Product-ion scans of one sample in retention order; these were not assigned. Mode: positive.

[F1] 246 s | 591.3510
278.189 | 100
200.138 | 46
228.131 | 21
279.196 | 17
233.130 | 11
201.142 | 11
559.281 | 9
250.111 | 8
141.105 | 7
325.157 | 6

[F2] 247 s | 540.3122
473.273 | 100
453.949 | 48
132.102 | 46
474.296 | 44
343.201 | 40
280.197 | 38
492.322 | 37
169.133 | 37
376.219 | 35
308.194 | 33

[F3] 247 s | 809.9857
473.273 | 100
474.279 | 30
245.127 | 8
376.221 | 8
475.274 | 8
572.344 | 7
217.136 | 6
342.181 | 5
409.260 | 4
752.445 | 4

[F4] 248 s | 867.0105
473.274 | 100
474.277 | 28
245.127 | 8
376.224 | 8
279.170 | 7
572.347 | 6
200.136 | 6
217.135 | 6
475.280 | 6
638.346 | 5

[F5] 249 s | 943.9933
943.995 | 100
340.155 | 14
200.138 | 8
515.249 | 8
199.113 | 8
376.194 | 8
345.186 | 7
425.259 | 7
453.228 | 7
227.106 | 7

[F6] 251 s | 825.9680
825.964 | 100
693.945 | 12
245.888 | 10
263.912 | 9
472.917 | 9
604.921 | 9
248.917 | 9
582.953 | 8
226.934 | 7
412.749 | 7

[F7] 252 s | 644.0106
644.005 | 100
285.093 | 19
237.053 | 17
243.153 | 17
495.251 | 15
234.958 | 14
229.146 | 14
228.930 | 14
200.121 | 13
603.452 | 13

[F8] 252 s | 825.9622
825.964 | 100
245.118 | 13
188.099 | 13
661.870 | 13
245.936 | 12
255.930 | 11
320.865 | 10
264.862 | 9
784.689 | 9
317.893 | 9

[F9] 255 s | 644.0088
644.012 | 100
179.063 | 27
136.080 | 21
357.233 | 20
278.187 | 19
638.259 | 19
385.199 | 18
363.176 | 17
302.990 | 16
540.693 | 16

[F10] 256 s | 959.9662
959.960 | 100
958.022 | 61
749.932 | 43
198.129 | 37
191.095 | 29
238.950 | 27
475.122 | 27
382.152 | 25
307.164 | 24
571.226 | 24

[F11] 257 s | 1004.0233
943.989 | 100
945.019 | 34
944.986 | 27
321.233 | 15
376.227 | 14
302.130 | 13
693.302 | 13
956.088 | 12
733.355 | 12
830.272 | 12

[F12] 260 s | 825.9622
825.972 | 100
245.895 | 11
292.923 | 9
173.076 | 8
693.977 | 8
399.204 | 7
822.055 | 7
693.930 | 6
202.914 | 6
335.896 | 5

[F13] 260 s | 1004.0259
943.984 | 100
945.015 | 18
944.972 | 15
191.097 | 12
314.132 | 10
549.090 | 10
256.076 | 10
649.218 | 9
807.265 | 9
253.125 | 9

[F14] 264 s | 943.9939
943.985 | 100
297.200 | 15
388.957 | 14
424.057 | 13
878.277 | 13
321.129 | 13
115.071 | 13
227.106 | 11
412.756 | 10
217.108 | 9

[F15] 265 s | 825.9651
825.968 | 100
581.943 | 15
675.986 | 13
228.922 | 12
438.244 | 11
263.898 | 10
693.961 | 10
432.922 | 9
200.103 | 9
584.336 | 8

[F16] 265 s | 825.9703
825.970 | 100
608.330 | 10
692.188 | 9
307.175 | 9
247.878 | 8
693.946 | 8
439.293 | 8
533.951 | 7
159.065 | 7
377.910 | 7

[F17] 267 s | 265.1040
265.105 | 100
197.074 | 14
138.982 | 12
247.084 | 12
225.037 | 8
249.197 | 6
207.126 | 2

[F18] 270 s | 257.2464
196.138 | 100
101.094 | 79
223.057 | 63
83.020 | 56
196.995 | 51
163.139 | 47
189.173 | 43
231.132 | 43
238.157 | 16

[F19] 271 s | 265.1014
265.105 | 100
101.054 | 20
206.128 | 19
207.098 | 18
207.066 | 15
237.003 | 12
147.118 | 12

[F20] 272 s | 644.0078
644.007 | 100
155.068 | 30
287.108 | 25
605.122 | 15
294.048 | 14
286.962 | 12
595.629 | 12
362.237 | 10
581.002 | 10
283.277 | 7

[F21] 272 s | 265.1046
249.257 | 100
263.175 | 98
207.098 | 81
247.051 | 35

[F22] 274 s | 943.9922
943.988 | 100
834.427 | 14
230.067 | 13
337.219 | 12
301.180 | 11
941.465 | 10
395.253 | 10
942.424 | 9
822.858 | 9
909.004 | 9

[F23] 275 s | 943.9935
943.996 | 100
421.354 | 16
240.096 | 14
657.404 | 12
173.081 | 11
313.122 | 11
818.925 | 11
652.961 | 10
829.141 | 10
396.218 | 10

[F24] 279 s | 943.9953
943.998 | 100
205.081 | 15
439.328 | 14
828.956 | 13
284.921 | 12
261.044 | 10
811.342 | 9
880.039 | 9
883.562 | 9
764.965 | 9

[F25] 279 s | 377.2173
377.221 | 100
375.204 | 13
330.091 | 13
355.166 | 11
115.963 | 10
319.119 | 8
337.972 | 8
339.222 | 8
341.052 | 8
331.216 | 7

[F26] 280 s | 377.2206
377.215 | 100
254.883 | 14
219.141 | 11
313.203 | 10
333.227 | 10
161.079 | 9
355.187 | 9
352.172 | 8
331.205 | 8
279.133 | 7

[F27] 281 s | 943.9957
943.992 | 100
249.139 | 15
375.899 | 14
305.088 | 11
123.037 | 11
339.276 | 11
287.066 | 11
331.144 | 11
205.157 | 11
667.313 | 11

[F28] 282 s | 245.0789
142.087 | 100
204.021 | 90
171.043 | 66

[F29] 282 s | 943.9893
943.993 | 100
441.368 | 48
423.368 | 30
424.369 | 16
635.435 | 15
605.431 | 13
442.355 | 13
235.213 | 12
165.079 | 12
600.394 | 12

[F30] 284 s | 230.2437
154.020 | 100
187.971 | 86

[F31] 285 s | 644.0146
157.044 | 100
155.072 | 86
382.958 | 60
640.894 | 60
495.124 | 50
252.123 | 49
326.185 | 47
585.300 | 47
591.038 | 46
333.015 | 34

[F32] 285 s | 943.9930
943.985 | 100
213.123 | 12
217.107 | 11
438.269 | 10
920.296 | 10
231.125 | 9
599.774 | 9
191.099 | 7
487.320 | 7
902.009 | 7

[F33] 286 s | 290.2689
290.271 | 100
242.251 | 34
243.221 | 13
239.109 | 12
122.083 | 9
168.861 | 9
135.010 | 9
203.005 | 8
166.097 | 3

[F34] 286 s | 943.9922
944.005 | 100
885.181 | 12
807.361 | 11
249.124 | 9
763.929 | 8
390.441 | 8
598.043 | 7
635.080 | 7
229.071 | 7
479.174 | 6

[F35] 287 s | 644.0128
644.009 | 100
383.043 | 27
527.363 | 26
179.055 | 22
357.248 | 19
549.274 | 18
405.185 | 18
415.260 | 18
389.218 | 17
224.847 | 17

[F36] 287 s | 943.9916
943.994 | 100
223.057 | 15
865.790 | 13
449.722 | 12
668.726 | 12
426.982 | 10
648.859 | 10
789.658 | 10
553.081 | 9
348.756 | 8

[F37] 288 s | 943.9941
943.994 | 100
205.104 | 10
319.110 | 10
681.217 | 10
235.123 | 10
256.994 | 9
344.176 | 9
326.201 | 8
553.469 | 8
494.945 | 8

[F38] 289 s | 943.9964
943.993 | 100
226.952 | 17
205.104 | 16
409.237 | 14
705.195 | 12
173.075 | 12
318.102 | 10
566.989 | 9
883.350 | 9
925.045 | 8

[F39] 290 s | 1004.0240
943.983 | 100
141.055 | 22
267.149 | 19
199.101 | 18
944.218 | 17
270.143 | 16
700.213 | 15
719.365 | 14
213.113 | 14
945.019 | 13

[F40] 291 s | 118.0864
118.085 | 100
90.903 | 11

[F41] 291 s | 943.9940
943.993 | 100
366.877 | 11
903.002 | 10
167.062 | 9
328.076 | 8
330.904 | 8
380.246 | 8
520.261 | 8
622.025 | 7
543.790 | 6

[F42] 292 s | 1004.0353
944.007 | 100
338.055 | 17
270.103 | 13
301.153 | 13
350.018 | 13
389.747 | 13
205.025 | 12
597.548 | 11
498.951 | 11
376.111 | 10

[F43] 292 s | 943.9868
943.985 | 100
724.758 | 15
892.471 | 15
567.577 | 14
320.915 | 14
558.165 | 13
707.994 | 13
351.187 | 13
303.114 | 12
287.181 | 12

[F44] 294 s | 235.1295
235.126 | 100
163.154 | 15
142.119 | 11
179.106 | 10
231.092 | 10

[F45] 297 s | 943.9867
943.998 | 100
767.000 | 10
819.234 | 10
509.301 | 9
555.968 | 8
560.898 | 8
588.288 | 8
910.802 | 6
789.969 | 5
896.913 | 5

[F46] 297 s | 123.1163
123.118 | 100
90.947 | 28
113.961 | 18

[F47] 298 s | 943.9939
943.991 | 100
720.085 | 9
790.765 | 7
510.822 | 7
555.293 | 7
334.913 | 7
627.789 | 6
426.760 | 6
861.961 | 6
727.690 | 5

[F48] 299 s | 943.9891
943.994 | 100
366.018 | 8
259.087 | 6
198.976 | 6
655.044 | 6
694.944 | 5
546.931 | 5
793.144 | 5
482.995 | 5
940.591 | 4

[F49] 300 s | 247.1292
247.131 | 100
124.071 | 18
124.085 | 14
153.140 | 14
213.011 | 13
206.815 | 9
229.112 | 7

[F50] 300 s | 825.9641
825.959 | 100
695.940 | 21
358.897 | 19
245.869 | 17
581.930 | 16
470.915 | 15
469.936 | 13
437.204 | 13
693.944 | 12
419.916 | 12

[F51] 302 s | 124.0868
124.086 | 100
124.045 | 26
124.069 | 13

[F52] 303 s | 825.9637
825.975 | 100
581.930 | 15
266.886 | 10
447.910 | 9
201.099 | 7
543.963 | 6
243.902 | 6
254.929 | 6
377.910 | 6
261.927 | 6

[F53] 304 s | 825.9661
825.969 | 100
581.931 | 28
245.899 | 12
386.069 | 11
375.857 | 11
719.388 | 10
693.939 | 9
164.110 | 9
659.035 | 9
245.942 | 8

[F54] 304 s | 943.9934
943.991 | 100
471.073 | 11
197.077 | 8
940.985 | 8
411.010 | 6
555.850 | 5
672.060 | 5
496.892 | 5
919.019 | 5
905.202 | 5

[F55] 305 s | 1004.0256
943.989 | 100
944.997 | 18
280.106 | 12
572.232 | 11
273.155 | 10
272.174 | 10
358.167 | 10
181.079 | 9
399.009 | 9
307.887 | 9

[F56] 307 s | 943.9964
943.997 | 100
891.396 | 11
480.494 | 10
185.079 | 10
704.843 | 9
343.045 | 8
414.165 | 7
116.106 | 7
483.289 | 7
700.957 | 7

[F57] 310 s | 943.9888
943.996 | 100
769.836 | 20
458.886 | 19
387.019 | 18
326.180 | 17
346.165 | 16
628.979 | 12
244.289 | 12
459.080 | 11
515.034 | 11

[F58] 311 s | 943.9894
289.132 | 100
273.141 | 80
790.003 | 74
213.120 | 71
916.985 | 69
279.123 | 65
720.263 | 63
900.938 | 62
319.026 | 60
925.168 | 57

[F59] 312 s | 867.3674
453.167 | 100
454.170 | 21
455.170 | 14
437.195 | 6
453.023 | 3
453.083 | 3
454.128 | 3
456.165 | 3
205.109 | 2
456.193 | 2

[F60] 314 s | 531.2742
119.086 | 100
133.064 | 21
531.274 | 17
263.121 | 12
397.193 | 11
120.088 | 9
307.114 | 8
235.099 | 7
243.103 | 5
101.025 | 4

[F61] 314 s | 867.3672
453.166 | 100
454.173 | 27
455.177 | 16
437.193 | 5
155.072 | 4
456.192 | 3
438.210 | 3
455.249 | 3
313.040 | 2
455.089 | 2

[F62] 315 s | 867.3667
453.166 | 100
454.165 | 37
455.166 | 13
516.158 | 6
453.229 | 6
135.005 | 5
454.082 | 5
187.226 | 5
451.185 | 4
703.975 | 4

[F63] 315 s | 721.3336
243.027 | 100
225.013 | 95
127.037 | 79
387.065 | 45
244.022 | 28
317.263 | 28
190.119 | 25
318.252 | 23
489.125 | 22
98.983 | 21

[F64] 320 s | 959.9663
284.122 | 100
713.072 | 84
957.992 | 81
669.158 | 78
319.923 | 71
604.196 | 68
759.310 | 61
791.026 | 52
766.903 | 51
334.056 | 43

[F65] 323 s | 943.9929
943.990 | 100
675.970 | 11
307.249 | 11
316.789 | 9
753.154 | 9
616.910 | 8
543.972 | 7
643.979 | 7
738.428 | 4
841.967 | 4

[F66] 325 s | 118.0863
118.085 | 100
118.056 | 21
117.054 | 14
118.153 | 8

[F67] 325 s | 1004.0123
943.979 | 100
944.975 | 50
943.921 | 22
302.179 | 16
625.352 | 15
949.438 | 15
456.219 | 14
213.116 | 13
606.793 | 13
943.832 | 12

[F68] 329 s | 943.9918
943.990 | 100
218.994 | 16
104.105 | 12
825.475 | 11
643.988 | 11
276.016 | 9
722.948 | 9
868.830 | 9
792.312 | 8
292.799 | 8

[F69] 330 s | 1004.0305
943.982 | 100
944.990 | 22
463.248 | 21
373.173 | 19
248.099 | 17
717.229 | 17
299.116 | 17
943.880 | 17
430.170 | 15
456.154 | 14

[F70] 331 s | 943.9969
427.082 | 100
155.066 | 81
571.401 | 81
285.250 | 75
589.803 | 66
660.211 | 56
492.017 | 47
673.029 | 41
841.002 | 41
523.888 | 31

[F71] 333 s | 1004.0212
943.987 | 100
945.010 | 28
331.935 | 22
288.149 | 19
542.274 | 18
539.516 | 18
743.018 | 17
200.183 | 16
313.168 | 16
321.219 | 16

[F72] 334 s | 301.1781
301.179 | 100
191.134 | 22
277.709 | 18
123.084 | 16
291.035 | 16
283.279 | 15
131.074 | 15
258.254 | 15
264.114 | 14
214.009 | 13

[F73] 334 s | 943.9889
943.985 | 100
660.166 | 10
325.213 | 10
524.941 | 8
331.168 | 8
562.044 | 8
666.965 | 7
311.142 | 7
346.336 | 6
714.758 | 6

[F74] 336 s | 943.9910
943.992 | 100
525.205 | 10
299.250 | 8
471.266 | 8
642.041 | 8
294.881 | 7
436.229 | 7
661.136 | 7
348.121 | 7
787.055 | 7

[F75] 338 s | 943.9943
943.992 | 100
334.212 | 12
612.965 | 9
333.198 | 9
879.842 | 9
863.132 | 8
763.408 | 8
323.158 | 7
941.209 | 7
299.258 | 6

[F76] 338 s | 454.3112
454.314 | 100
142.124 | 14
260.191 | 13
207.216 | 12
354.219 | 11
379.228 | 11
155.019 | 10
257.247 | 10
204.025 | 9
299.238 | 9

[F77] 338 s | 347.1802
347.183 | 100
236.158 | 17
286.993 | 15
318.992 | 15
260.113 | 12
237.990 | 12
307.110 | 10
185.179 | 7
291.116 | 3

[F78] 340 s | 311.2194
311.219 | 100
263.198 | 26
306.911 | 18
222.112 | 14
95.083 | 12
287.087 | 8
305.119 | 8
287.907 | 5

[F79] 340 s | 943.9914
943.990 | 100
320.189 | 16
459.959 | 13
471.082 | 12
904.999 | 10
657.104 | 10
862.911 | 8
525.235 | 7
877.666 | 6
941.701 | 6

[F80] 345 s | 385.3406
385.345 | 100
345.054 | 17
383.375 | 17
220.131 | 13
215.137 | 13
363.188 | 12

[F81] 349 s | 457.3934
457.396 | 100
116.073 | 21
402.219 | 10
259.087 | 6
380.299 | 5
417.187 | 5
300.295 | 4
398.341 | 4
185.944 | 4
354.340 | 3

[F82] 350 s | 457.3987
457.399 | 100
398.326 | 11
266.261 | 8
116.072 | 7
380.322 | 7
220.939 | 7
454.402 | 6
433.269 | 6

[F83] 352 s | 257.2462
257.250 | 100
187.172 | 39
103.073 | 16
193.977 | 15
239.198 | 15
129.023 | 14
220.170 | 12

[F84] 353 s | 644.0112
644.009 | 100
504.725 | 25
641.390 | 24
358.200 | 21
635.085 | 19
353.168 | 18
241.081 | 17
619.197 | 16
369.901 | 14
604.982 | 13

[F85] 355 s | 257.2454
257.242 | 100
93.053 | 40
89.066 | 26
196.134 | 23
190.001 | 22
196.099 | 13

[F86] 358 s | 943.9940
943.986 | 100
892.426 | 20
778.184 | 14
314.755 | 13
899.994 | 12
515.048 | 11
830.066 | 11
648.996 | 9
677.974 | 9
330.124 | 9

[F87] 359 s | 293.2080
293.207 | 100
277.238 | 17
237.114 | 11
277.165 | 4

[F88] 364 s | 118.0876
118.084 | 100

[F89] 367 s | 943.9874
943.994 | 100
423.378 | 18
865.615 | 17
813.476 | 15
699.049 | 12
301.221 | 10
941.261 | 7
746.103 | 6
941.937 | 4

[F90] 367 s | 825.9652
825.967 | 100
693.930 | 21
245.888 | 20
581.934 | 14
261.907 | 13
320.925 | 13
584.959 | 12
247.177 | 11
307.901 | 10
581.771 | 10

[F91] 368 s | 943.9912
472.667 | 100
564.764 | 92
455.173 | 87
589.064 | 75
658.924 | 75
550.812 | 73
941.262 | 71
922.466 | 69
805.922 | 62
204.131 | 58

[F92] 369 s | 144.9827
121.967 | 100
144.981 | 88
123.948 | 15
103.955 | 13
137.993 | 12

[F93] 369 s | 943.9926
943.984 | 100
365.009 | 19
510.066 | 16
639.280 | 15
942.065 | 15
879.999 | 13
306.194 | 12
674.900 | 11
674.994 | 11
860.624 | 11

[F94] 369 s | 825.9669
247.897 | 100
693.949 | 96
233.827 | 66
79.874 | 41
173.078 | 41
437.069 | 41
375.918 | 38
256.965 | 37
695.938 | 37
227.919 | 36

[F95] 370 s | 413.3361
413.340 | 100
189.126 | 66
84.083 | 48
308.291 | 39
395.341 | 33
119.092 | 30
135.079 | 26
371.148 | 23
172.092 | 23
343.227 | 21

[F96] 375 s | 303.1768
203.096 | 100
221.109 | 91
249.216 | 75
237.090 | 73
121.097 | 71
176.873 | 58
221.089 | 46
267.194 | 43
121.014 | 38
107.964 | 32

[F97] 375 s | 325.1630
325.163 | 100
303.180 | 56
285.278 | 45
281.884 | 23
253.877 | 22
289.268 | 22
221.108 | 21
223.210 | 20
238.106 | 20
248.238 | 20

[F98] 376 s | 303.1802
303.183 | 100
120.999 | 20
171.013 | 16
287.224 | 13
237.094 | 13
221.087 | 12
219.085 | 12
250.865 | 11
269.069 | 10
301.145 | 10

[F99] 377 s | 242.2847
242.287 | 100
201.192 | 13
183.173 | 7
183.156 | 3

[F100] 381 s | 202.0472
202.050 | 100
134.999 | 20
159.966 | 14

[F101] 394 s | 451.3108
350.272 | 100
370.202 | 94
184.954 | 76
313.147 | 73
449.359 | 73
350.210 | 60
408.038 | 41

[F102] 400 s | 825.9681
825.975 | 100
693.938 | 24
335.888 | 14
584.941 | 13
250.885 | 12
583.924 | 11
247.874 | 10
337.892 | 10
161.045 | 9
355.872 | 9

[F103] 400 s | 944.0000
341.923 | 100
628.651 | 83
340.789 | 74
353.057 | 71
551.518 | 69
258.822 | 68
602.748 | 66
629.843 | 58
315.194 | 57
630.100 | 49

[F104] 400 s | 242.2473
242.246 | 100
111.114 | 8

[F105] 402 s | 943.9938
943.983 | 100
576.663 | 13
441.118 | 13
523.088 | 12
486.958 | 12
584.631 | 11
942.189 | 10
854.961 | 9
750.765 | 7
537.501 | 7

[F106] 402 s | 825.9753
825.968 | 100
581.931 | 18
330.955 | 16
268.880 | 15
247.881 | 15
398.918 | 13
428.067 | 13
286.878 | 12
246.927 | 12
307.911 | 12

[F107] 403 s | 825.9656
825.966 | 100
247.895 | 11
581.931 | 11
247.927 | 10
451.907 | 10
389.934 | 8
316.900 | 7
562.926 | 7
259.958 | 7
245.881 | 7

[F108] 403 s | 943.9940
943.992 | 100
551.612 | 18
485.313 | 13
715.016 | 10
895.215 | 10
897.449 | 8
476.981 | 7
898.103 | 5

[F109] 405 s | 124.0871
124.085 | 100
92.075 | 4

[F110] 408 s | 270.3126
270.311 | 100
155.168 | 13
227.963 | 12
213.070 | 6

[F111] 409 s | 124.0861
124.086 | 100
124.038 | 8
123.832 | 3

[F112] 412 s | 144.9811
121.967 | 100
144.979 | 58
103.952 | 29
131.953 | 24
138.990 | 22
121.916 | 19

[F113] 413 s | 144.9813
144.978 | 100
121.967 | 71
103.950 | 19
131.962 | 18

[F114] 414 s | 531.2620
531.258 | 100
263.029 | 11
487.301 | 10
319.110 | 9
489.301 | 7
269.026 | 6
299.196 | 6
488.316 | 6
258.082 | 5
521.647 | 5

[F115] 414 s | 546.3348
487.293 | 100
375.171 | 99
263.045 | 56
488.298 | 48
431.230 | 39
319.105 | 36
432.248 | 18
376.176 | 16
489.289 | 15
264.045 | 13

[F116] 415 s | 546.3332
487.300 | 100
375.173 | 96
263.050 | 68
431.235 | 49
488.301 | 40
319.104 | 31
264.050 | 30
376.174 | 25
489.307 | 24
320.114 | 17

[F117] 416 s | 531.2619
531.258 | 100
487.298 | 21
376.181 | 12
464.186 | 12
263.045 | 11
319.108 | 10
488.319 | 10
432.243 | 9
375.176 | 8
489.294 | 5

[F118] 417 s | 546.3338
375.171 | 100
487.292 | 89
263.046 | 63
488.294 | 33
431.224 | 31
509.277 | 21
113.961 | 18
432.231 | 18
352.180 | 15
546.328 | 15

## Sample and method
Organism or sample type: Staphylococcus aureus
Mass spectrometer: maXis
Preparation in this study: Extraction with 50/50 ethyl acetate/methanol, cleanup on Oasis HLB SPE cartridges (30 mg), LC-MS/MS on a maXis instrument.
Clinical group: atopic dermatitis
Extract: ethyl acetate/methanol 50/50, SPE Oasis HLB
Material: bacterial isolate extract
Title: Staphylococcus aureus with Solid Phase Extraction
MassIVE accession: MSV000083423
